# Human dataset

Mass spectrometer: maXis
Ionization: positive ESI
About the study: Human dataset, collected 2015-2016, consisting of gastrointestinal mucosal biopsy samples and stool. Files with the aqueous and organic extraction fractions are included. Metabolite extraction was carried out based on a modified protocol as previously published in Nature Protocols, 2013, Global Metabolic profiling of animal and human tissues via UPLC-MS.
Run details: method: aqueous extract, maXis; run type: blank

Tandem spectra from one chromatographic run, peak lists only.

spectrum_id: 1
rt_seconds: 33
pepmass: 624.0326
mz_values: [624.0325, 622.0290, 558.0143, 540.0051, 477.9881, 475.9916, 455.9872, 393.9696]
intensity_values: [2, 100, 4, 11, 6, 3, 2, 2]

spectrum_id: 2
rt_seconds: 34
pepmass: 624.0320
mz_values: [624.0324, 622.0288, 558.0150, 541.0039, 540.0046, 477.9876, 475.9933, 455.9854, 393.9693]
intensity_values: [2, 100, 4, 2, 12, 5, 3, 3, 3]

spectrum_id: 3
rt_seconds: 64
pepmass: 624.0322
mz_values: [624.0313, 622.0287, 558.0142, 541.0082, 540.0040, 477.9869, 475.9922, 455.9865, 393.9695, 331.9525]
intensity_values: [2, 100, 4, 2, 13, 5, 3, 3, 2, 2]

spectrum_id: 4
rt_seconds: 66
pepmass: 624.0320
mz_values: [622.0289, 558.0149, 540.0054, 477.9886, 475.9931, 455.9864, 413.9759, 393.9691, 331.9520]
intensity_values: [100, 4, 12, 5, 2, 3, 2, 3, 2]

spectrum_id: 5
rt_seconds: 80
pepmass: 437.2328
mz_values: [437.2321, 387.1233, 370.9021, 363.8728, 342.8902, 339.9373, 339.1497, 331.2129, 329.1217, 324.8480, 318.1972, 303.9470, 284.0625, 275.8545, 271.1602, 262.8488, 238.8811, 237.0566, 217.8802, 207.9927, 192.9451, 178.0146, 155.0374, 152.9284, 129.1043, 120.0777, 114.0498, 97.9688]
intensity_values: [100, 8, 8, 9, 8, 10, 13, 9, 8, 8, 8, 8, 8, 9, 8, 8, 8, 8, 9, 9, 21, 8, 8, 8, 9, 8, 8, 8]

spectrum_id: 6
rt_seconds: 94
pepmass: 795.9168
mz_values: [731.9363, 729.9348, 711.9216, 709.9266, 692.3954, 621.8042, 602.0185, 508.2463, 413.2651, 309.1528, 213.0854, 205.0563, 199.1117, 189.0905, 186.0842, 185.0907, 183.1153, 155.0789, 154.0712, 143.1182, 139.0880, 136.0740, 130.0660, 129.1013, 120.0794, 110.0701, 102.0534, 84.0761]
intensity_values: [23, 43, 37, 22, 25, 23, 25, 21, 22, 23, 31, 22, 26, 22, 25, 22, 21, 23, 21, 35, 23, 54, 31, 100, 45, 28, 22, 21]

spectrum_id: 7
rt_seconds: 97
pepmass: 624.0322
mz_values: [624.0309, 622.0292, 558.0148, 540.0046, 477.9885, 475.9920, 455.9860, 413.9754, 393.9688]
intensity_values: [2, 100, 3, 12, 5, 2, 3, 2, 3]

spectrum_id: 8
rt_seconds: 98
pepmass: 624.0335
mz_values: [624.0316, 622.0290, 558.0149, 540.0049, 477.9881, 475.9917, 455.9858, 413.9748, 393.9699]
intensity_values: [2, 100, 5, 12, 5, 3, 3, 2, 3]

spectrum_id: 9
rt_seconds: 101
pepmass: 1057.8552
mz_values: [952.9636, 802.4032, 788.4425, 743.4021, 584.3079, 314.1784, 263.1003, 257.1400, 245.1258, 244.0949, 233.1636, 226.1538, 226.1142, 204.0825, 201.1223, 199.0778, 189.0840, 187.0723, 183.1153, 159.0920, 141.1043, 136.0750, 130.1029, 130.0669, 129.0999, 120.0803, 103.0531, 94.0445]
intensity_values: [17, 17, 20, 16, 17, 17, 18, 18, 18, 17, 23, 19, 17, 17, 23, 19, 19, 33, 17, 32, 19, 28, 19, 21, 100, 44, 21, 17]

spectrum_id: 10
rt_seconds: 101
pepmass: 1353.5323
mz_values: [912.8466, 865.7756, 730.6448, 685.3527, 685.1116, 684.6124, 582.3171, 570.9012, 550.9320, 538.0748, 337.1945, 284.1233, 242.1483, 215.1352, 213.1578, 211.1419, 204.0867, 189.1215, 186.0735, 167.0341, 152.0631, 138.0557, 137.0829, 136.0762, 129.1022, 120.0797, 110.0698, 101.0703]
intensity_values: [36, 33, 40, 39, 54, 33, 32, 48, 32, 46, 33, 100, 32, 32, 36, 34, 42, 54, 48, 37, 42, 54, 36, 91, 91, 89, 71, 46]

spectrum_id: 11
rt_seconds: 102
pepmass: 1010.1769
mz_values: [840.3868, 824.0067, 823.4989, 346.1412, 345.1408, 323.1835, 316.1139, 312.1541, 304.1316, 286.1434, 243.1371, 242.1434, 216.0973, 215.1377, 214.1156, 213.0867, 201.1208, 183.1484, 181.0602, 169.1311, 155.0816, 143.1174, 136.0751, 130.0643, 129.1016, 121.0815, 120.0806, 101.0686]
intensity_values: [18, 16, 14, 14, 15, 14, 16, 14, 14, 17, 15, 17, 22, 18, 18, 16, 15, 15, 15, 14, 24, 16, 37, 24, 70, 19, 100, 17]

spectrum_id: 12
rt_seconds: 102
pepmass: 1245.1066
mz_values: [685.1129, 678.1138, 656.8452, 611.8522, 426.2275, 370.2150, 369.2152, 359.1170, 324.1352, 284.1217, 274.0931, 266.1629, 249.1233, 226.1565, 216.0996, 211.1431, 201.1034, 191.1141, 175.0887, 171.1089, 168.0678, 147.0739, 143.1163, 138.0541, 136.0744, 129.1019, 120.0796, 110.0715]
intensity_values: [38, 50, 30, 28, 26, 29, 27, 26, 35, 34, 42, 44, 27, 42, 44, 33, 30, 36, 33, 35, 28, 32, 46, 56, 81, 92, 100, 43]

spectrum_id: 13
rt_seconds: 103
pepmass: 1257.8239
mz_values: [950.4951, 912.8017, 712.8912, 685.1385, 654.8277, 649.3371, 548.2495, 370.2219, 348.1724, 284.1243, 271.1082, 242.1243, 226.1524, 226.1189, 219.1116, 217.1340, 213.1593, 204.0843, 201.1222, 169.1332, 168.0675, 138.0544, 137.0765, 136.0764, 129.1007, 120.0787, 110.0689, 103.0564]
intensity_values: [27, 28, 33, 37, 28, 36, 31, 30, 29, 41, 30, 30, 33, 45, 28, 36, 28, 53, 32, 28, 50, 44, 31, 100, 71, 87, 46, 31]

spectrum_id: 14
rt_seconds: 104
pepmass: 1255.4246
mz_values: [727.3632, 719.5894, 694.3594, 649.3266, 647.2950, 596.3314, 484.2416, 386.1878, 294.1509, 287.1029, 284.1197, 268.1641, 244.0958, 226.1535, 226.1181, 217.1343, 211.1394, 204.0870, 202.1251, 201.0762, 185.1647, 169.1326, 167.0796, 155.0800, 138.0549, 136.0745, 129.1017, 120.0820]
intensity_values: [32, 28, 28, 33, 29, 27, 36, 27, 27, 27, 34, 31, 28, 30, 31, 35, 33, 73, 39, 37, 27, 28, 42, 40, 33, 91, 67, 100]

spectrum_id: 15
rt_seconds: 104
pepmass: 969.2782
mz_values: [345.1828, 279.1645, 267.1302, 252.1105, 249.1232, 245.1303, 230.1459, 228.1321, 227.1744, 226.1505, 217.1319, 212.0991, 203.1071, 201.1201, 200.1386, 183.1472, 173.1278, 173.0739, 169.1356, 159.0902, 157.1323, 143.1143, 136.0752, 129.1015, 127.0847, 121.0847, 120.0805, 110.0691]
intensity_values: [25, 36, 24, 26, 31, 61, 27, 26, 25, 23, 26, 27, 27, 37, 25, 33, 49, 30, 23, 64, 30, 26, 48, 100, 23, 27, 96, 59]

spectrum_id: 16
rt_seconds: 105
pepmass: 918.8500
mz_values: [808.9406, 503.7382, 462.2236, 428.1970, 385.1293, 270.1424, 251.1501, 227.1002, 226.1235, 217.1008, 215.1380, 213.0893, 187.1445, 186.1214, 186.0869, 185.1654, 169.1323, 169.0983, 159.0909, 155.0807, 143.1165, 137.0787, 136.0751, 130.0663, 129.1007, 127.0844, 120.0803, 110.0707]
intensity_values: [25, 25, 27, 25, 26, 25, 27, 27, 30, 23, 30, 31, 25, 24, 31, 26, 32, 30, 55, 24, 27, 27, 83, 25, 100, 23, 88, 43]

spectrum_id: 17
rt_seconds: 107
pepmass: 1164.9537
mz_values: [684.5929, 656.3467, 561.3132, 459.2334, 430.2155, 360.1508, 343.1706, 276.1464, 261.1218, 226.1213, 217.0847, 211.1290, 204.0851, 187.1157, 186.1222, 185.1593, 185.0580, 159.0906, 143.1172, 141.1014, 138.0542, 136.0755, 132.0988, 129.1014, 121.0850, 120.0823, 110.0719, 102.0558]
intensity_values: [33, 31, 26, 25, 26, 24, 28, 27, 24, 30, 31, 31, 77, 25, 25, 25, 25, 44, 28, 31, 52, 62, 30, 70, 24, 100, 24, 30]

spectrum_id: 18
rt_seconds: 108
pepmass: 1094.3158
mz_values: [579.2999, 554.2820, 378.1651, 366.1442, 314.1399, 288.1447, 279.0928, 274.1155, 268.1646, 242.1119, 230.1199, 229.1196, 226.1185, 212.1036, 204.0839, 199.1112, 195.1141, 186.0804, 185.0938, 174.0659, 169.0977, 168.0669, 138.0542, 136.0736, 129.1018, 129.0691, 120.0802, 110.0715]
intensity_values: [25, 25, 31, 34, 25, 23, 23, 29, 26, 28, 24, 23, 31, 29, 45, 44, 30, 24, 33, 23, 34, 35, 40, 44, 100, 22, 36, 40]

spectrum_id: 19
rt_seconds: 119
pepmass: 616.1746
mz_values: [616.1776, 614.1768, 612.1761, 592.3666, 568.3342, 559.1730, 558.1647, 557.2480, 557.1582, 555.1776, 539.9962, 539.2784, 499.3116, 478.8453, 478.0182, 417.8844, 393.3028, 367.8384, 351.9693, 310.7668, 310.2101, 299.6927, 276.9517, 275.7951, 257.1119, 255.1078, 193.9421, 129.0614]
intensity_values: [100, 14, 7, 7, 7, 7, 19, 9, 24, 9, 9, 7, 7, 7, 8, 6, 9, 7, 7, 6, 7, 8, 7, 6, 7, 10, 6, 8]

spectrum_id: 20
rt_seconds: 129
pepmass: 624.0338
mz_values: [624.0328, 622.0285, 558.0155, 540.0043, 477.9864, 475.9931, 455.9865, 413.9761, 393.9697, 331.9523]
intensity_values: [2, 100, 4, 11, 5, 3, 2, 2, 3, 2]

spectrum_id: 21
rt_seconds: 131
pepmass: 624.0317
mz_values: [622.0287, 558.0164, 540.0046, 477.9879, 475.9928, 455.9852, 413.9763, 393.9689]
intensity_values: [100, 4, 13, 6, 3, 2, 3, 3]

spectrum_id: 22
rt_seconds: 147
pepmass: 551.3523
mz_values: [551.3535, 465.2391, 446.2955, 441.2289, 430.7409, 428.9070, 412.7440, 407.2100, 385.0067, 373.9019, 352.1689, 351.0991, 346.1629, 339.8018, 335.1338, 328.1669, 327.1343, 311.1314, 295.1848, 277.1205, 231.2080, 229.0730, 199.0943, 198.0188, 188.0090, 184.0725, 158.9100, 130.9744]
intensity_values: [100, 6, 7, 6, 6, 6, 11, 8, 6, 6, 6, 7, 6, 7, 8, 6, 7, 6, 7, 7, 6, 7, 6, 6, 6, 11, 6, 7]

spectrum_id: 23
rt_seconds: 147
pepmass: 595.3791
mz_values: [595.3785, 504.9507, 469.2360, 453.7803, 413.1370, 399.9027, 393.9624, 371.1971, 371.0708, 369.1549, 367.0269, 355.1894, 338.1878, 336.1366, 326.1771, 319.2205, 317.1147, 313.9955, 301.1421, 296.1456, 295.1667, 279.1194, 240.9317, 199.1392, 185.9162, 162.1107, 151.1515, 107.0678]
intensity_values: [100, 11, 12, 13, 11, 10, 10, 10, 10, 12, 11, 13, 14, 13, 12, 21, 10, 11, 19, 10, 10, 11, 12, 12, 10, 10, 10, 12]

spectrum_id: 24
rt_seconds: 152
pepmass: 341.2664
mz_values: [341.2634, 339.3463, 323.1995, 310.1722, 298.3083, 296.2862, 293.2148, 275.8288, 273.1810, 257.1541, 246.9800, 245.1342, 241.9793, 239.0047, 221.0463, 215.8639, 213.2087, 204.9060, 185.8841, 174.9835, 173.0170, 170.9940, 164.9862, 137.1305, 131.9263, 123.0807, 114.9563, 111.0389]
intensity_values: [100, 11, 10, 13, 9, 10, 10, 8, 11, 11, 10, 10, 10, 9, 12, 9, 9, 9, 10, 9, 11, 12, 9, 12, 13, 8, 9, 11]

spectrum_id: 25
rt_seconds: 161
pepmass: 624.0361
mz_values: [624.0352, 622.0323, 558.0200, 540.0078, 477.9917, 475.9968, 455.9907, 415.9738, 413.9782, 393.9717]
intensity_values: [2, 100, 4, 12, 5, 3, 2, 2, 2, 3]

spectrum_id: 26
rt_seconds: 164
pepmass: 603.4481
mz_values: [603.4481, 601.4322, 585.3885, 573.3223, 561.3251, 542.2936, 463.1100, 433.2988, 379.9571, 366.9242, 365.2356, 330.2609, 325.2732, 307.1853, 302.1476, 301.1742, 301.1446, 300.0539, 275.1910, 266.8338, 211.9931, 185.0789, 177.0657, 168.0940, 155.1010, 121.0678, 104.1073, 95.0932]
intensity_values: [100, 4, 3, 3, 3, 4, 4, 3, 4, 3, 4, 5, 3, 4, 4, 4, 4, 3, 3, 3, 3, 4, 3, 3, 3, 3, 3, 3]

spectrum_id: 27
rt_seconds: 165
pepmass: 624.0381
mz_values: [624.0389, 622.0350, 558.0219, 540.0105, 477.9925, 476.0008, 455.9915, 393.9745]
intensity_values: [2, 100, 4, 12, 4, 2, 2, 2]

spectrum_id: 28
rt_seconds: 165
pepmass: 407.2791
mz_values: [405.1828, 366.2163, 363.2439, 335.1424, 299.8887, 295.1640, 281.1818, 265.2723, 264.2697, 259.2323, 256.1181, 237.1052, 196.0204, 191.1117, 186.0781, 184.0749, 180.9031, 177.0102, 172.1436, 169.0263, 163.1569, 142.9987, 124.9991, 109.1025, 104.1114, 98.9581, 48.0576, 45.0056]
intensity_values: [9, 7, 6, 8, 6, 7, 7, 13, 29, 7, 6, 7, 7, 7, 6, 100, 11, 8, 7, 18, 7, 10, 7, 7, 7, 6, 9, 10]

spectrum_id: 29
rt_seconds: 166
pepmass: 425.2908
mz_values: [425.2905, 397.9771, 385.1704, 371.1740, 359.2767, 350.0047, 343.1699, 335.1276, 315.1276, 313.1925, 282.0021, 258.0493, 249.2485, 215.0944, 211.1458, 197.1490, 194.9829, 190.0934, 185.1112, 173.0156, 172.9921, 155.0105, 136.9875, 132.9944, 124.9966, 114.0914, 99.0846, 99.0471]
intensity_values: [100, 5, 5, 6, 5, 6, 5, 5, 6, 5, 5, 4, 5, 4, 6, 5, 5, 6, 4, 5, 5, 4, 4, 5, 6, 5, 5, 5]

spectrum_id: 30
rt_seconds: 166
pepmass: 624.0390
mz_values: [624.0402, 622.0353, 558.0211, 540.0104, 477.9924, 475.9973, 455.9899, 413.9815, 393.9732]
intensity_values: [3, 100, 5, 12, 4, 2, 3, 2, 3]

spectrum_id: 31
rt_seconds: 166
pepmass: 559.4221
mz_values: [559.4189, 557.3778, 556.5267, 520.3356, 494.0052, 458.2502, 445.2717, 431.2527, 418.7302, 400.9488, 393.1895, 361.1781, 315.1197, 307.9542, 305.2511, 302.2150, 301.2130, 291.2292, 279.0856, 261.1880, 227.1839, 220.0561, 204.0434, 202.0324, 201.7782, 192.0249, 158.9717, 116.9693]
intensity_values: [59, 10, 9, 8, 10, 13, 9, 11, 8, 10, 8, 11, 11, 10, 8, 19, 100, 11, 9, 9, 11, 10, 9, 9, 9, 9, 9, 11]

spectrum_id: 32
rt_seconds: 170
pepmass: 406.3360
mz_values: [406.3349, 404.3218, 372.1997, 363.1628, 361.3299, 360.3835, 360.3264, 358.3228, 354.7084, 326.2415, 295.1521, 293.2208, 287.3297, 277.8270, 265.2808, 264.2715, 262.7115, 247.2442, 233.0320, 223.1201, 184.0750, 183.9648, 168.0383, 156.8647, 136.0593, 133.0825, 125.0025, 95.0763]
intensity_values: [30, 14, 11, 9, 27, 10, 93, 14, 10, 11, 17, 14, 10, 9, 23, 48, 9, 11, 14, 9, 100, 10, 10, 12, 9, 11, 26, 14]

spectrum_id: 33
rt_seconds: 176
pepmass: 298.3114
mz_values: [298.3129, 257.2533, 256.2605, 255.1161, 252.1500, 245.1884, 245.0701, 243.0767, 233.8997, 225.0970, 217.1022, 200.1997, 198.8828, 188.0855, 187.9410, 187.1746, 186.1128, 185.1189, 179.1742, 177.1578, 162.0540, 137.0942, 133.0973, 117.0658, 116.1080, 114.0932, 109.1021, 93.0765]
intensity_values: [100, 12, 20, 10, 16, 12, 11, 12, 10, 10, 12, 11, 10, 11, 18, 10, 10, 12, 12, 10, 12, 12, 12, 12, 14, 19, 11, 13]

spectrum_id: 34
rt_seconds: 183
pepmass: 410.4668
mz_values: [410.4658, 371.1829, 355.2654, 344.1330, 341.1563, 327.2160, 308.8962, 266.2675, 265.2746, 264.2635, 245.0322, 243.7705, 242.2812, 240.2639, 235.0455, 215.2577, 214.2549, 191.1852, 190.1723, 185.0738, 184.0715, 183.9253, 178.9853, 176.9856, 174.9844, 171.0027, 125.0000, 120.9694]
intensity_values: [100, 7, 6, 5, 6, 7, 6, 6, 13, 25, 7, 6, 14, 6, 5, 6, 6, 6, 7, 7, 56, 6, 6, 6, 6, 6, 5, 6]

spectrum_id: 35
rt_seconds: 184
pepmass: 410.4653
mz_values: [410.4661, 393.3936, 376.1724, 368.3916, 367.2166, 330.9522, 301.1341, 291.1651, 265.3102, 265.2713, 264.2639, 258.1074, 227.1219, 220.8835, 214.2560, 213.0895, 213.0575, 197.9353, 185.0773, 184.0709, 163.0059, 136.9681, 134.0181, 133.0970, 124.9976, 100.0722, 98.0680, 96.0822]
intensity_values: [100, 9, 8, 10, 8, 9, 9, 9, 8, 13, 34, 9, 11, 9, 11, 10, 9, 8, 11, 81, 8, 10, 10, 8, 16, 8, 9, 9]

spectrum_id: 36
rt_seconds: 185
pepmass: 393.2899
mz_values: [393.2915, 349.2288, 335.1185, 328.1757, 313.8633, 307.1349, 289.0781, 281.1624, 271.1622, 237.1108, 217.1759, 215.0486, 213.0391, 195.0652, 191.0223, 189.0055, 186.9008, 173.0162, 170.9880, 169.0002, 162.9848, 158.9899, 152.9947, 144.9782, 135.0781, 124.9954, 116.9669, 113.1010]
intensity_values: [100, 11, 10, 11, 10, 10, 13, 20, 10, 10, 15, 10, 10, 10, 9, 10, 9, 12, 12, 10, 11, 20, 10, 13, 10, 10, 10, 11]

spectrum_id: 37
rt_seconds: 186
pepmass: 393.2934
mz_values: [393.2939, 349.1878, 347.1849, 329.1656, 327.1564, 283.1804, 282.1740, 281.1664, 278.0352, 264.2728, 254.1128, 235.8869, 230.1311, 225.0484, 206.1146, 189.0061, 185.0103, 175.9926, 173.0123, 170.9892, 170.9686, 164.8260, 163.0749, 156.9800, 149.0201, 144.9922, 133.9265, 126.9665]
intensity_values: [100, 3, 3, 2, 2, 4, 2, 10, 2, 2, 3, 2, 2, 2, 3, 2, 2, 3, 3, 4, 2, 2, 3, 2, 6, 2, 2, 2]

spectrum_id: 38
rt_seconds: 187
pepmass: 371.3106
mz_values: [343.2222, 312.3112, 281.8966, 281.0662, 266.0465, 264.9097, 248.9206, 203.0299, 194.1148, 191.0749, 189.0580, 178.9956, 170.1560, 163.0572, 158.9586, 147.0596, 143.9744, 141.1171, 135.9260, 130.9800, 129.1257, 129.0539, 121.0938, 112.0424, 111.0424, 102.0622, 101.0579, 81.9582]
intensity_values: [8, 11, 9, 8, 9, 9, 8, 9, 9, 8, 9, 9, 8, 8, 8, 9, 9, 8, 8, 11, 7, 43, 8, 10, 100, 16, 52, 8]

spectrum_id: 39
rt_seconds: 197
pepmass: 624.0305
mz_values: [624.0350, 622.0291, 558.0155, 540.0049, 477.9886, 475.9915, 455.9866, 413.9742, 393.9680, 331.9543]
intensity_values: [2, 100, 4, 12, 5, 3, 3, 2, 3, 2]

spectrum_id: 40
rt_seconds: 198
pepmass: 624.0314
mz_values: [624.0311, 622.0287, 558.0125, 541.0054, 540.0041, 477.9874, 475.9922, 455.9874, 415.9731, 413.9762, 393.9695, 331.9506]
intensity_values: [3, 100, 6, 2, 11, 5, 4, 5, 2, 2, 4, 2]

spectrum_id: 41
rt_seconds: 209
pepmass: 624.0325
mz_values: [624.0353, 622.0290, 558.0154, 541.0065, 540.0054, 477.9876, 475.9925, 455.9868, 415.9719, 413.9776, 393.9709, 331.9529]
intensity_values: [2, 100, 5, 2, 16, 6, 3, 3, 2, 2, 4, 2]

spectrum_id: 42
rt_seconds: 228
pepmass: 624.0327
mz_values: [624.0316, 622.0291, 558.0164, 540.0057, 477.9889, 475.9937, 455.9859, 415.9709, 413.9745, 393.9705]
intensity_values: [3, 100, 5, 15, 6, 3, 3, 2, 3, 4]

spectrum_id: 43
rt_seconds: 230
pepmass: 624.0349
mz_values: [622.0292, 558.0153, 540.0050, 477.9890, 475.9929, 455.9864, 415.9712, 413.9758, 393.9706, 331.9537]
intensity_values: [100, 3, 13, 6, 3, 3, 3, 2, 3, 2]

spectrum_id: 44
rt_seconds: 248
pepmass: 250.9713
mz_values: [209.9727, 204.8928, 185.9270, 177.0242, 176.9316, 173.8962, 170.9570, 170.9119, 169.9088, 168.9283, 168.8895, 164.9373, 158.9251, 157.8868, 152.9482, 134.9700, 133.9701, 132.9702, 131.9773, 124.0925, 117.9980, 117.9699, 115.9591, 114.9620, 113.9597, 110.0168, 108.9830, 46.0325]
intensity_values: [8, 8, 7, 10, 8, 8, 8, 11, 8, 8, 8, 8, 8, 9, 8, 9, 23, 9, 7, 9, 12, 8, 100, 13, 14, 8, 10, 8]

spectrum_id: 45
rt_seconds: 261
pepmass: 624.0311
mz_values: [622.0290, 558.0153, 540.0050, 477.9880, 475.9917, 455.9858, 393.9688]
intensity_values: [100, 4, 11, 5, 2, 3, 3]

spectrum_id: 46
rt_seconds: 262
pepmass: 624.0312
mz_values: [624.0312, 622.0286, 558.0153, 540.0046, 477.9876, 475.9927, 455.9874, 415.9711, 393.9694]
intensity_values: [2, 100, 4, 11, 4, 3, 2, 2, 3]

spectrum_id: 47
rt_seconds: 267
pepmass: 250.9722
mz_values: [232.9762, 228.8743, 227.0977, 221.7968, 204.8853, 202.9665, 198.1473, 197.0408, 194.9287, 186.9272, 183.9993, 181.9076, 172.9170, 166.9497, 161.9082, 160.8829, 152.9406, 148.0830, 142.9740, 134.9664, 133.9697, 131.9738, 128.8943, 116.9607, 115.9584, 113.9615, 99.9859, 98.9846]
intensity_values: [4, 4, 5, 4, 4, 5, 4, 5, 5, 5, 4, 4, 4, 4, 5, 5, 4, 4, 5, 4, 34, 4, 4, 15, 100, 12, 4, 5]

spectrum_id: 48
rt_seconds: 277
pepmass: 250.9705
mz_values: [228.9675, 224.9297, 214.9296, 214.8859, 211.9810, 207.9668, 203.9381, 194.9654, 191.0270, 190.9281, 190.0996, 173.8619, 169.9188, 155.0175, 151.9764, 146.9941, 142.9756, 140.9105, 133.9691, 131.9750, 118.9997, 116.9586, 115.9590, 114.9857, 114.9609, 113.9634, 67.9681, 64.9413]
intensity_values: [5, 6, 5, 7, 6, 6, 9, 6, 6, 11, 6, 7, 7, 5, 7, 5, 6, 6, 31, 7, 6, 8, 100, 6, 10, 9, 6, 5]

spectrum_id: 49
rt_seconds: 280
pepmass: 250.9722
mz_values: [228.9615, 219.8651, 210.9558, 206.9848, 203.9631, 200.9851, 193.9918, 193.9088, 185.9236, 180.9170, 177.0028, 174.9023, 170.9310, 152.9463, 151.9785, 150.9388, 148.9674, 133.9679, 132.9724, 131.9722, 116.9564, 115.9587, 114.9610, 113.9638, 111.9873, 111.9639, 99.9855, 97.9702]
intensity_values: [8, 8, 8, 8, 8, 8, 8, 8, 19, 8, 8, 10, 8, 23, 17, 8, 8, 45, 9, 8, 20, 100, 17, 19, 8, 9, 8, 9]

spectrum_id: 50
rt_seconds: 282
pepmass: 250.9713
mz_values: [217.8536, 216.8631, 207.9209, 204.9337, 201.8889, 198.9735, 198.0157, 190.9254, 184.9577, 183.0030, 182.9223, 180.9143, 174.9276, 167.9153, 151.9785, 149.9319, 139.9589, 137.9625, 134.9717, 133.9695, 132.9975, 132.8990, 117.9913, 117.9558, 115.9588, 114.9644, 113.9620, 96.9386]
intensity_values: [5, 6, 7, 5, 5, 6, 5, 8, 6, 5, 5, 5, 6, 6, 5, 5, 5, 5, 5, 29, 6, 5, 7, 6, 100, 6, 14, 5]

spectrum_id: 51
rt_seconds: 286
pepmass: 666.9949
mz_values: [624.0381, 623.0275, 622.0270, 558.0121, 540.0042, 331.9497]
intensity_values: [4, 17, 100, 3, 11, 2]
